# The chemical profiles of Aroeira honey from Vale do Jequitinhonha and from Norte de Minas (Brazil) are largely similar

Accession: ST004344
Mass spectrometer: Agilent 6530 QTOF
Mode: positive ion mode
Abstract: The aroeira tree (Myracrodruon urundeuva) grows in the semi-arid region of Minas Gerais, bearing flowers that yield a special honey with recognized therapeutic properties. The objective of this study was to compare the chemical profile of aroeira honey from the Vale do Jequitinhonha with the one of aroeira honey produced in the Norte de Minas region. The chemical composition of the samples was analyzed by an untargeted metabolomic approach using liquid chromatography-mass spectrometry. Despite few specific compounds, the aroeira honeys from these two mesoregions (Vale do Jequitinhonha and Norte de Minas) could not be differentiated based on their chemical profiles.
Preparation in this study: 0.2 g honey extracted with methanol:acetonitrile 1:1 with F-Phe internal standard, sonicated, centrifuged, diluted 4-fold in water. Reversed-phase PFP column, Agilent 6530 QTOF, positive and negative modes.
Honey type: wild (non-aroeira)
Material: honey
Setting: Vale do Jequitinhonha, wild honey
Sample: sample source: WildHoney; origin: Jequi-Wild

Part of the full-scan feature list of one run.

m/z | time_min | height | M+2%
116.931 | 6.01 | 1.5e3 | -
252.085 | 6.01 | 1.4e3 | -
125.024 | 6.01 | 1.3e3 | -
329.064 | 6.01 | 1.2e3 | -
309.058 | 6.02 | 2.4e3 | -
110.009 | 6.02 | 1.9e3 | -
138.055 | 6.02 | 1.6e3 | -
279.161 | 6.02 | 1.3e3 | -
326.127 | 6.02 | 1.1e3 | -
301.190 | 6.02 | 9.7e2 | -
545.197 | 6.03 | 2.5e3 | -
269.069 | 6.03 | 1.3e3 | -
114.066 | 6.03 | 1.2e3 | -
140.957 | 6.03 | 1.6e3 | -
141.004 | 6.03 | 1.2e3 | -
175.921 | 6.03 | 1.2e3 | -
174.990 | 6.03 | 1.2e3 | -
441.295 | 6.03 | 1.1e3 | -
322.130 | 6.04 | 1.3e3 | -
223.064 | 6.04 | 1.3e3 | -
133.928 | 6.05 | 2.2e3 | -
109.102 | 6.05 | 1.1e3 | -
266.102 | 6.05 | 1.1e3 | -
414.270 | 6.06 | 1.6e3 | -
234.151 | 6.06 | 1.2e3 | -
158.995 | 6.06 | 1.1e3 | -
161.060 | 6.07 | 1.4e3 | -
493.185 | 6.08 | 2.1e3 | -
252.125 | 6.08 | 1.1e3 | -
152.903 | 6.08 | 1.9e3 | -
292.118 | 6.08 | 1.2e3 | -
206.117 | 6.08 | 1.1e3 | -
128.951 | 6.09 | 3.0e3 | -
134.942 | 6.09 | 1.1e3 | -
194.118 | 6.11 | 2.9e3 | -
100.935 | 6.11 | 2.0e3 | -
329.172 | 6.11 | 1.4e3 | -
258.098 | 6.11 | 1.1e3 | -
308.113 | 6.12 | 2.4e3 | -
110.068 | 6.12 | 1.3e3 | -
146.061 | 6.12 | 9.6e2 | -
243.182 | 6.13 | 1.2e3 | -
243.942 | 6.13 | 1.0e3 | -
309.121 | 6.13 | 9.8e2 | -
301.093 | 6.14 | 1.1e3 | -
136.062 | 6.14 | 1.8e3 | -
490.190 | 6.14 | 1.6e3 | -
365.108 | 6.14 | 1.2e3 | -
121.029 | 6.15 | 3.0e3 | -
354.156 | 6.15 | 2.9e3 | -
282.118 | 6.15 | 1.4e3 | -
122.054 | 6.15 | 1.3e3 | -
396.128 | 6.16 | 1.1e3 | -
158.996 | 6.16 | 9.9e2 | -
324.145 | 6.17 | 3.3e3 | -
233.158 | 6.17 | 2.4e3 | -
142.123 | 6.18 | 1.5e3 | -
327.050 | 6.18 | 9.7e2 | -
178.123 | 6.19 | 1.3e3 | -
437.163 | 6.19 | 1.4e3 | -
284.150 | 6.19 | 1.0e3 | -
318.156 | 6.20 | 1.8e3 | -
126.967 | 6.20 | 1.3e3 | -
351.121 | 6.20 | 9.6e2 | -
167.034 | 6.21 | 1.2e3 | -
329.171 | 6.21 | 1.1e3 | -
286.093 | 6.21 | 9.5e2 | -
241.944 | 6.22 | 2.2e3 | -
135.044 | 6.23 | 1.7e3 | -
152.982 | 6.23 | 1.6e3 | -
152.057 | 6.23 | 9.5e2 | -
180.102 | 6.24 | 1.4e3 | -
353.128 | 6.24 | 1.0e3 | -
350.122 | 6.24 | 2.0e3 | -
441.802 | 6.24 | 1.2e3 | -
150.092 | 6.24 | 1.2e3 | -
122.059 | 6.25 | 2.5e3 | -
264.124 | 6.25 | 2.0e3 | -
219.048 | 6.25 | 1.3e3 | -
382.146 | 6.26 | 1.4e3 | -
329.143 | 6.26 | 1.3e3 | -
174.989 | 6.26 | 1.2e3 | -
232.097 | 6.26 | 1.0e3 | -
379.210 | 6.26 | 9.9e2 | -
324.144 | 6.27 | 3.2e3 | -
279.159 | 6.28 | 1.5e3 | -
193.929 | 6.28 | 1.2e3 | -
329.083 | 6.28 | 1.1e3 | -
326.124 | 6.29 | 2.5e3 | -
216.981 | 6.30 | 9.6e2 | -
122.966 | 6.30 | 1.6e3 | -
315.157 | 6.30 | 1.4e3 | -
140.956 | 6.30 | 1.3e3 | -
342.155 | 6.30 | 1.1e3 | -
115.039 | 6.31 | 1.2e3 | -
105.033 | 6.31 | 9.9e2 | -
276.143 | 6.32 | 1.6e3 | -
393.297 | 6.32 | 1.4e3 | -
165.053 | 6.32 | 1.1e3 | -
149.059 | 6.33 | 1.9e3 | -
314.094 | 6.33 | 1.1e3 | -
297.240 | 6.34 | 1.5e3 | -
234.148 | 6.34 | 1.2e3 | -
326.161 | 6.35 | 2.5e3 | -
109.029 | 6.35 | 3.7e3 | -
354.154 | 6.35 | 1.5e3 | -
327.049 | 6.36 | 1.5e3 | -
114.950 | 6.36 | 9.8e2 | -
327.044 | 6.37 | 1.9e3 | -
366.119 | 6.39 | 2.3e3 | -
141.003 | 6.39 | 1.4e3 | -
122.096 | 6.41 | 2.7e3 | -
204.061 | 6.41 | 1.3e3 | -
119.049 | 6.41 | 9.6e2 | -
353.131 | 6.42 | 2.7e3 | -
122.969 | 6.42 | 1.6e3 | -
161.060 | 6.42 | 1.5e3 | -
136.042 | 6.42 | 1.2e3 | -
157.009 | 6.42 | 1.0e3 | -
112.956 | 6.43 | 1.8e3 | -
222.112 | 6.43 | 1.2e3 | -
122.057 | 6.43 | 9.9e2 | -
445.797 | 6.43 | 9.7e2 | -
178.122 | 6.44 | 1.4e3 | -
167.036 | 6.44 | 1.1e3 | -
167.070 | 6.44 | 1.0e3 | -
134.942 | 6.44 | 9.7e2 | -
124.039 | 6.45 | 1.1e3 | -
218.083 | 6.45 | 1.0e3 | -
114.092 | 6.45 | 9.8e2 | -
139.039 | 6.46 | 3.5e3 | -
164.106 | 6.46 | 1.5e3 | -
140.959 | 6.46 | 1.3e3 | -
241.029 | 6.46 | 1.0e3 | -
248.147 | 6.46 | 1.1e3 | -
136.075 | 6.46 | 1.1e3 | -
296.076 | 6.46 | 1.1e3 | -
404.154 | 6.46 | 1.0e3 | -
150.110 | 6.46 | 1.0e3 | -
141.002 | 6.47 | 1.1e3 | -
294.132 | 6.48 | 1.9e3 | -
152.981 | 6.48 | 1.3e3 | -
652.244 | 6.49 | 1.1e3 | -
100.933 | 6.50 | 2.0e3 | -
178.125 | 6.50 | 1.5e3 | -
313.136 | 6.51 | 3.1e3 | -
167.088 | 6.51 | 1.5e3 | -
402.064 | 6.51 | 1.4e3 | -
250.109 | 6.51 | 1.2e3 | -
445.795 | 6.51 | 9.6e2 | -
116.931 | 6.52 | 1.4e3 | -
373.109 | 6.52 | 1.3e3 | -
202.087 | 6.53 | 1.4e3 | -
322.132 | 6.53 | 1.3e3 | -
244.097 | 6.53 | 1.1e3 | -
248.092 | 6.54 | 2.0e3 | -
350.178 | 6.55 | 2.5e3 | -
208.097 | 6.55 | 2.4e3 | -
248.152 | 6.55 | 1.2e3 | -
322.127 | 6.55 | 1.0e3 | -
372.103 | 6.56 | 3.6e3 | -
246.114 | 6.56 | 2.8e3 | -
276.054 | 6.56 | 1.2e3 | -
382.056 | 6.56 | 1.0e3 | -
269.114 | 6.56 | 9.6e2 | -
162.092 | 6.57 | 1.8e3 | -
418.036 | 6.57 | 1.4e3 | -
130.065 | 6.57 | 1.2e3 | -
274.110 | 6.57 | 1.1e3 | -
210.991 | 6.57 | 9.6e2 | -
283.138 | 6.57 | 2.3e3 | -
136.990 | 6.57 | 1.6e3 | -
464.064 | 6.57 | 1.6e3 | -
315.154 | 6.57 | 1.2e3 | -
186.152 | 6.57 | 1.2e3 | -
246.987 | 6.57 | 1.2e3 | -
143.061 | 6.57 | 1.0e3 | -
280.079 | 6.58 | 2.3e3 | -
354.155 | 6.58 | 1.4e3 | -
162.132 | 6.58 | 1.1e3 | -
438.137 | 6.59 | 3.6e3 | -
294.127 | 6.59 | 1.4e3 | -
291.049 | 6.59 | 1.2e3 | -
262.961 | 6.59 | 1.1e3 | -
475.141 | 6.60 | 1.4e3 | -
207.033 | 6.60 | 1.2e3 | -
171.001 | 6.60 | 1.0e3 | -
332.109 | 6.61 | 2.6e3 | -
315.107 | 6.62 | 1.7e3 | -
144.080 | 6.62 | 1.2e3 | -
693.217 | 6.62 | 1.1e3 | -
343.101 | 6.62 | 9.9e2 | -
351.167 | 6.62 | 9.7e2 | -
531.167 | 6.62 | 2.0e3 | -
255.982 | 6.62 | 1.9e3 | -
315.104 | 6.62 | 1.8e3 | -
528.146 | 6.62 | 1.5e3 | -
515.182 | 6.62 | 1.0e3 | -
365.107 | 6.63 | 4.0e3 | -
210.051 | 6.63 | 3.4e3 | -
369.113 | 6.63 | 3.0e3 | -
102.047 | 6.63 | 2.3e3 | -
148.077 | 6.63 | 2.1e3 | -
302.011 | 6.63 | 2.1e3 | -
353.129 | 6.63 | 1.9e3 | -
453.104 | 6.63 | 1.4e3 | -
264.056 | 6.63 | 1.3e3 | -
391.099 | 6.63 | 1.2e3 | -
250.039 | 6.63 | 1.1e3 | -
188.070 | 6.64 | 1.6e3 | -
453.099 | 6.64 | 1.3e3 | -
455.117 | 6.64 | 1.1e3 | -
464.066 | 6.64 | 1.0e3 | -
454.168 | 6.65 | 1.2e3 | -
416.095 | 6.65 | 1.2e3 | -
312.078 | 6.66 | 1.7e3 | -
324.145 | 6.67 | 1.9e3 | -
167.033 | 6.67 | 1.2e3 | -
337.090 | 6.67 | 1.0e3 | -
234.147 | 6.68 | 1.1e3 | -
219.076 | 6.72 | 2.0e3 | -
102.944 | 6.72 | 9.7e2 | -
201.066 | 6.73 | 2.0e3 | -
271.080 | 6.73 | 1.1e3 | -
184.097 | 6.73 | 1.6e3 | -
202.107 | 6.73 | 1.6e3 | -
176.070 | 6.73 | 1.1e3 | -
254.139 | 6.74 | 2.6e3 | -
195.066 | 6.74 | 1.4e3 | -
185.109 | 6.74 | 1.1e3 | -
126.056 | 6.76 | 1.3e3 | -
393.298 | 6.76 | 1.2e3 | -
308.112 | 6.76 | 9.7e2 | -
380.136 | 6.77 | 1.0e3 | -
389.179 | 6.78 | 3.1e3 | -
365.134 | 6.78 | 1.9e3 | -
241.944 | 6.78 | 2.7e3 | -
322.129 | 6.78 | 2.5e3 | -
161.064 | 6.78 | 2.0e3 | -
174.991 | 6.79 | 1.3e3 | -
380.132 | 6.79 | 1.2e3 | -
365.106 | 6.80 | 1.7e3 | -
134.097 | 6.80 | 1.1e3 | -
141.004 | 6.80 | 9.5e2 | -
149.062 | 6.81 | 1.6e3 | -
265.025 | 6.81 | 1.6e3 | -
287.113 | 6.81 | 1.4e3 | -
216.979 | 6.82 | 1.2e3 | -
244.944 | 6.83 | 1.5e3 | -
136.989 | 6.83 | 1.2e3 | -
241.028 | 6.83 | 1.0e3 | -
441.804 | 6.83 | 1.0e3 | -
180.981 | 6.84 | 1.7e3 | -
380.137 | 6.85 | 1.4e3 | -
126.968 | 6.85 | 1.3e3 | -
193.930 | 6.85 | 9.8e2 | -
113.965 | 6.87 | 1.9e3 | -
217.060 | 6.88 | 2.1e3 | -
231.084 | 6.88 | 1.4e3 | -
134.095 | 6.88 | 1.3e3 | -
230.172 | 6.88 | 1.2e3 | -
227.125 | 6.88 | 1.1e3 | -
303.145 | 6.88 | 1.1e3 | -
141.002 | 6.88 | 1.1e3 | -
247.108 | 6.89 | 3.6e3 | -
266.140 | 6.89 | 1.6e3 | -
110.024 | 6.89 | 1.5e3 | -
129.103 | 6.89 | 1.1e3 | -
359.183 | 6.89 | 1.0e3 | -
389.132 | 6.89 | 3.9e3 | -
205.098 | 6.89 | 3.8e3 | -
298.128 | 6.89 | 1.1e3 | -
175.087 | 6.89 | 1.1e3 | -
349.139 | 6.89 | 1.1e3 | -
105.032 | 6.89 | 9.6e2 | -
230.082 | 6.90 | 3.6e3 | -
280.119 | 6.90 | 3.5e3 | -
107.073 | 6.90 | 1.6e3 | -
162.131 | 6.90 | 1.2e3 | -
144.103 | 6.90 | 1.1e3 | -
149.058 | 6.91 | 1.9e3 | -
329.172 | 6.91 | 1.8e3 | -
185.043 | 6.91 | 1.0e3 | -
122.055 | 6.91 | 1.0e3 | -
290.139 | 6.91 | 1.0e3 | -
161.061 | 6.92 | 1.8e3 | -
219.048 | 6.92 | 1.4e3 | -
245.079 | 6.92 | 1.1e3 | -
216.066 | 6.93 | 2.5e3 | -
234.148 | 6.93 | 1.4e3 | -
126.950 | 6.93 | 1.0e3 | -
381.144 | 6.94 | 3.6e3 | -
245.103 | 6.94 | 2.9e3 | -
331.098 | 6.94 | 1.2e3 | -
324.108 | 6.94 | 9.9e2 | -
312.077 | 6.95 | 1.7e3 | -
234.076 | 6.95 | 9.7e2 | -
327.049 | 6.95 | 1.4e3 | -
134.942 | 6.95 | 1.2e3 | -
359.132 | 6.95 | 1.0e3 | -
294.133 | 6.95 | 9.9e2 | -
152.981 | 6.96 | 1.6e3 | -
138.965 | 6.96 | 1.5e3 | -
140.958 | 6.96 | 1.2e3 | -
389.177 | 6.97 | 1.5e3 | -
146.061 | 6.97 | 1.2e3 | -
154.975 | 6.97 | 1.1e3 | -
131.070 | 6.97 | 1.1e3 | -
149.063 | 6.98 | 1.2e3 | -
146.078 | 6.99 | 1.6e3 | -
301.190 | 6.99 | 1.4e3 | -
134.894 | 6.99 | 1.4e3 | -
273.184 | 6.99 | 1.0e3 | -
253.130 | 7.00 | 1.7e3 | -
138.965 | 7.00 | 1.3e3 | -
123.008 | 7.02 | 2.0e3 | -
296.114 | 7.02 | 1.4e3 | -
265.027 | 7.02 | 1.2e3 | -
111.044 | 7.03 | 1.9e3 | -
287.110 | 7.05 | 2.4e3 | -
116.072 | 7.05 | 1.9e3 | -
352.140 | 7.05 | 1.6e3 | -
257.094 | 7.05 | 2.1e3 | -
289.119 | 7.05 | 1.1e3 | -
196.098 | 7.06 | 2.5e3 | -
126.948 | 7.06 | 1.0e3 | -
119.049 | 7.06 | 1.0e3 | -
260.093 | 7.07 | 3.2e3 | -
317.114 | 7.07 | 2.6e3 | -
315.158 | 7.09 | 4.0e3 | -
579.291 | 7.09 | 2.4e3 | -
109.945 | 7.09 | 1.7e3 | -
245.079 | 7.09 | 1.7e3 | -
325.273 | 7.09 | 1.5e3 | -
167.034 | 7.09 | 1.3e3 | -
367.151 | 7.09 | 1.3e3 | -
161.097 | 7.09 | 1.1e3 | -
105.034 | 7.09 | 1.1e3 | -
290.163 | 7.09 | 1.1e3 | -
161.061 | 7.10 | 2.5e3 | -
414.270 | 7.10 | 2.1e3 | -
223.106 | 7.10 | 1.9e3 | -
273.186 | 7.10 | 1.6e3 | -
109.102 | 7.10 | 1.3e3 | -
141.002 | 7.10 | 1.3e3 | -
313.179 | 7.10 | 1.3e3 | -
133.064 | 7.10 | 1.2e3 | -
121.102 | 7.10 | 1.2e3 | -
255.268 | 7.10 | 1.2e3 | -
124.040 | 7.10 | 1.1e3 | -
379.282 | 7.10 | 9.7e2 | -
353.304 | 7.11 | 1.6e3 | -
924.015 | 7.11 | 1.5e3 | -
132.081 | 7.11 | 1.5e3 | -
341.266 | 7.11 | 1.1e3 | -
290.159 | 7.11 | 1.1e3 | -
328.140 | 7.11 | 2.8e3 | -
178.087 | 7.12 | 3.0e3 | -
311.074 | 7.12 | 2.7e3 | -
382.143 | 7.12 | 1.6e3 | -
213.123 | 7.12 | 1.5e3 | -
277.179 | 7.12 | 9.9e2 | -
219.050 | 7.13 | 1.1e3 | -
108.045 | 7.14 | 3.3e3 | -
103.056 | 7.14 | 1.4e3 | -
120.907 | 7.14 | 9.7e2 | -
204.066 | 7.15 | 2.8e3 | -
227.123 | 7.15 | 1.1e3 | -
398.144 | 7.16 | 2.6e3 | -
110.071 | 7.16 | 1.5e3 | -
331.128 | 7.16 | 1.4e3 | -
349.139 | 7.16 | 1.2e3 | -
123.100 | 7.16 | 1.1e3 | -
136.076 | 7.16 | 9.9e2 | -
154.974 | 7.16 | 9.7e2 | -
353.120 | 7.17 | 1.3e3 | -
351.081 | 7.17 | 1.0e3 | -
285.153 | 7.17 | 1.0e3 | -
144.102 | 7.18 | 1.1e3 | -
152.904 | 7.19 | 1.7e3 | -
261.043 | 7.19 | 1.2e3 | -
107.086 | 7.19 | 1.1e3 | -
104.009 | 7.19 | 1.0e3 | -
216.981 | 7.19 | 9.9e2 | -
123.117 | 7.20 | 1.6e3 | -
140.999 | 7.20 | 1.0e3 | -
141.959 | 7.21 | 1.3e3 | -
273.224 | 7.21 | 9.8e2 | -
287.113 | 7.22 | 2.0e3 | -
313.178 | 7.22 | 1.2e3 | -
137.964 | 7.22 | 1.5e3 | -
269.065 | 7.24 | 3.9e3 | -
223.063 | 7.24 | 1.4e3 | -
127.039 | 7.25 | 3.3e3 | -
205.050 | 7.25 | 1.8e3 | -
251.056 | 7.25 | 1.7e3 | -
216.124 | 7.25 | 1.1e3 | -
350.124 | 7.25 | 1.0e3 | -
365.102 | 7.26 | 1.1e3 | -
158.997 | 7.26 | 9.5e2 | -
